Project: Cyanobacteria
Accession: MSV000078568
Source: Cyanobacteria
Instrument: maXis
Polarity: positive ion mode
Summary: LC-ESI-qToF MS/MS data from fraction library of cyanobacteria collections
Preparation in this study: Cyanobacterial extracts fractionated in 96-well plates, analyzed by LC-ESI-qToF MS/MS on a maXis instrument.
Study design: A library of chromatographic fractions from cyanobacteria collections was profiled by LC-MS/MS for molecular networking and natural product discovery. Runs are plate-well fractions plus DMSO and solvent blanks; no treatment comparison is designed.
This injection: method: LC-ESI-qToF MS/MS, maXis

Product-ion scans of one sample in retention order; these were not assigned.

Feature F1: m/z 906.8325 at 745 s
# m/e,Height
158.9664,23
226.9514,100
227.9521,15
295.9450,12
362.9283,30
430.9156,15
634.8810,17
704.6098,14
770.8516,21
903.5525,13

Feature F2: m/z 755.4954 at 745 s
# m/e,Height
709.3796,4
710.3830,50
711.3802,100
712.3815,56
713.3845,21
714.3831,3
752.4056,6
753.4064,3
753.5016,3
755.4899,6

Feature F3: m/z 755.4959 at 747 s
# m/e,Height
709.3754,7
710.3818,42
711.3793,100
712.3797,45
713.3842,16
714.3917,4
731.4818,4
752.4046,6
753.4046,3
753.6135,3

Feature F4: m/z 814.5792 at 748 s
# m/e,Height
678.6005,100
679.5969,22
681.6075,21
694.2008,13
785.5535,17
811.5569,21
812.0316,24
812.4572,14
812.7729,13
813.0427,13

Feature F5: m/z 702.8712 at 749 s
# m/e,Height
158.9638,52
226.9516,100
362.9301,27
430.9145,73
431.9167,15
498.8979,23
566.8855,18
617.4670,15
632.4763,11
699.5023,9

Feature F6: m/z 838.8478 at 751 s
# m/e,Height
226.9528,100
227.9592,14
362.9232,21
430.9125,24
566.8873,46
634.8723,20
702.8591,26
704.6139,19
705.6260,11
770.8432,9
